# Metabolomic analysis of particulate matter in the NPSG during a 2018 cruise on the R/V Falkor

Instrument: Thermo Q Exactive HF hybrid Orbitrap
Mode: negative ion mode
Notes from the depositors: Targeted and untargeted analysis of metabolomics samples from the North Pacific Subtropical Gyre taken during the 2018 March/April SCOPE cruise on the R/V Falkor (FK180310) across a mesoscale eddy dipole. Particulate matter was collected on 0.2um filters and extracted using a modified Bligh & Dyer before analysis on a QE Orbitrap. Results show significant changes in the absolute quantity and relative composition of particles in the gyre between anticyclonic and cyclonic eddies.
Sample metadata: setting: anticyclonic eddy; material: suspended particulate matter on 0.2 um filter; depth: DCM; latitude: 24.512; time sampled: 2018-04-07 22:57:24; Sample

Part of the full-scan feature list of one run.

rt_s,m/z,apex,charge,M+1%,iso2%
411,125.899,1.0e5,-,-,-
411,157.086,9.0e4,-,-,-
412,147.066,1.9e5,-,-,-
412,206.075,1.5e5,-,-,-
412,60.974,1.4e5,-,-,-
412,331.140,1.3e5,-,-,-
412,61.010,1.2e5,-,-,-
412,325.185,1.0e5,-,-,-
412,345.156,8.6e4,-,-,-
413,161.045,4.6e5,-,-,-
413,61.009,1.7e5,-,-,-
413,215.129,9.8e4,-,-,-
414,60.869,5.7e5,-,-,-
414,138.066,2.4e5,-,-,-
414,205.108,1.0e5,-,-,-
415,194.905,1.5e5,-,-,-
415,277.166,1.1e5,-,-,-
416,92.024,5.5e5,-,-,-
416,82.029,5.4e5,-,-,-
416,82.040,5.1e5,-,-,-
416,68.013,5.0e5,-,-,-
416,120.056,4.5e5,-,-,-
416,65.997,4.4e5,-,-,-
416,150.066,4.0e5,-,-,-
416,111.055,2.7e5,-,-,-
416,125.035,2.3e5,-,-,-
416,131.035,2.3e5,-,-,-
416,123.901,2.1e5,-,-,-
416,198.078,1.8e5,-,-,-
416,137.035,1.8e5,-,-,-
416,100.039,1.7e5,-,-,-
416,134.960,1.4e5,-,-,-
416,97.040,1.2e5,-,-,-
416,111.019,9.3e4,-,-,-
417,172.957,5.9e5,-,-,-
417,61.027,2.7e5,-,-,-
417,412.148,1.8e5,-,-,-
417,389.182,1.1e5,-,-,-
417,214.081,8.0e4,-,-,-
418,229.072,1.0e5,-,-,-
418,116.071,1.0e5,-,-,-
420,263.114,2.9e5,-,-,-
420,363.167,1.4e5,-,-,-
420,405.213,1.1e5,-,-,-
420,60.966,4.8e5,-,-,-
420,129.018,3.7e5,-,-,-
420,132.983,2.6e5,-,-,-
420,124.121,1.8e5,-,-,-
420,60.975,1.4e5,-,-,-
420,156.942,9.6e4,-,-,-
420,215.074,9.5e4,-,-,-
421,154.947,3.2e5,-,-,-
421,203.056,1.3e5,-,-,-
421,311.169,1.2e5,-,-,-
421,117.055,9.3e4,-,-,-
422,245.139,9.9e4,-,-,-
423,60.870,5.7e5,-,-,-
423,140.965,2.3e5,-,-,-
423,329.161,1.1e5,-,-,-
424,61.001,5.9e5,-,-,-
424,122.035,1.3e5,-,-,-
424,299.150,1.1e5,-,-,-
424,189.040,9.5e4,-,-,-
425,95.024,1.3e5,-,-,-
426,180.957,1.5e5,-,-,-
426,172.976,9.0e4,-,-,-
427,199.134,8.9e4,-,-,-
428,60.974,1.8e5,-,-,-
429,227.325,1.6e5,-,-,-
429,134.981,1.2e5,-,-,-
429,157.015,1.1e5,-,-,-
430,114.935,5.0e5,-,-,-
430,60.979,2.0e5,-,-,-
431,136.051,3.4e5,-,-,-
431,97.040,1.3e5,-,-,-
432,92.024,3.8e5,-,-,-
432,87.044,3.6e5,-,-,-
432,157.051,3.0e5,-,-,-
432,110.035,2.3e5,-,-,-
432,124.051,2.0e5,-,-,-
432,162.066,1.8e5,-,-,-
433,155.001,4.2e5,-,-,-
433,227.329,2.0e5,-,-,-
433,147.066,1.2e5,-,-,-
435,304.681,1.8e5,-,-,-
435,375.203,1.0e5,-,-,-
436,255.882,1.0e5,-,-,-
438,120.056,5.3e5,-,-,-
438,92.024,5.2e5,-,-,-
438,65.013,4.8e5,-,-,-
438,131.035,4.1e5,-,-,-
438,81.045,3.0e5,-,-,-
438,136.051,3.0e5,-,-,-
438,110.035,2.4e5,-,-,-
438,111.055,2.3e5,-,-,-
438,171.847,1.7e5,-,-,-
438,61.009,1.7e5,-,-,-
438,114.019,1.4e5,-,-,-
439,86.024,3.1e5,-,-,-
439,61.027,2.6e5,-,-,-
439,80.011,1.6e5,-,-,-
440,394.818,1.7e5,-,-,-
440,111.044,1.0e5,-,-,-
441,392.820,4.5e5,-,-,-
441,167.851,2.8e5,-,-,-
441,61.036,2.6e5,-,-,-
441,61.017,2.4e5,-,-,-
441,83.049,1.4e5,-,-,-
441,227.129,1.2e5,-,-,-
442,180.841,2.8e5,-,-,-
442,332.860,2.8e5,-,-,-
442,60.975,2.0e5,-,-,-
442,299.685,4.4e5,-,-,-
442,390.822,3.5e5,-,-,-
442,284.733,1.9e5,-,-,-
443,258.813,1.1e5,-,-,-
443,215.073,9.2e4,-,-,-
444,220.767,2.3e5,-,-,-
445,169.849,3.9e5,-,-,-
445,330.862,3.0e5,-,-,-
445,101.060,2.6e5,-,-,-
445,376.866,2.0e5,-,-,-
446,302.683,1.4e5,-,-,-
447,358.856,2.0e5,-,-,-
447,117.018,9.0e4,-,-,-
448,227.327,2.4e5,-,-,-
448,347.172,1.3e5,-,-,-
449,82.029,4.3e5,-,-,-
449,65.013,3.9e5,-,-,-
449,136.051,3.4e5,-,-,-
449,65.997,3.0e5,-,-,-
449,110.035,2.7e5,-,-,-
449,124.051,2.5e5,-,-,-
449,111.055,2.3e5,-,-,-
450,105.045,4.6e5,-,-,-
450,178.843,3.1e5,-,-,-
450,113.060,1.4e5,-,-,-
450,257.103,1.0e5,-,-,-
451,144.056,1.5e5,-,-,-
452,394.817,1.5e5,-,-,-
452,257.140,8.8e4,-,-,-
453,261.742,2.3e5,-,-,-
453,275.150,1.6e5,-,-,-
453,265.737,4.6e5,-,-,-
453,268.732,2.3e5,-,-,-
453,241.108,1.3e5,-,-,-
453,101.034,1.3e5,-,-,-
454,84.008,1.6e5,-,-,-
455,61.009,1.9e5,-,-,-
457,60.957,3.2e5,-,-,-
457,267.735,2.2e5,-,-,-
457,61.027,1.8e5,-,-,-
457,60.016,1.3e5,-,-,-
458,61.027,3.3e5,-,-,-
458,284.268,1.3e5,-,-,-
459,90.970,5.3e5,-,-,-
459,307.678,2.2e5,-,-,-
459,121.028,1.5e5,-,-,-
460,120.056,5.1e5,-,-,-
460,148.051,4.2e5,-,-,-
460,224.763,4.2e5,-,-,-
460,123.055,3.7e5,-,-,-
460,171.067,3.6e5,-,-,-
460,121.051,3.0e5,-,-,-
460,133.051,2.8e5,-,-,-
460,122.035,2.3e5,-,-,-
460,186.078,2.2e5,-,-,-
460,198.078,1.9e5,-,-,-
460,162.067,1.8e5,-,-,-
460,256.236,1.2e5,-,-,-
460,134.960,1.1e5,-,-,-
461,134.035,4.6e5,-,-,-
461,94.913,4.6e5,-,-,-
461,65.013,4.4e5,-,-,-
461,81.045,3.9e5,-,-,-
461,131.035,3.9e5,-,-,-
461,157.051,3.9e5,-,-,-
461,96.911,3.8e5,-,-,-
461,68.013,3.3e5,-,-,-
461,150.066,3.2e5,-,-,-
461,111.055,2.7e5,-,-,-
461,138.066,2.5e5,-,-,-
461,65.997,2.4e5,-,-,-
461,61.036,2.3e5,-,-,-
461,227.330,2.2e5,-,-,-
461,107.024,1.9e5,-,-,-
461,124.051,1.8e5,-,-,-
461,146.071,1.8e5,-,-,-
461,108.019,1.6e5,-,-,-
461,95.024,1.6e5,-,-,-
461,125.035,1.2e5,-,-,-
461,146.024,9.1e4,-,-,-
461,217.072,8.5e4,-,-,-
462,89.023,1.3e5,-,-,-
462,128.034,1.1e5,-,-,-
462,80.011,9.9e4,-,-,-
462,241.108,9.5e4,-,-,-
463,75.993,2.8e5,-,-,-
463,162.840,2.8e5,-,-,-
463,61.004,2.7e5,-,-,-
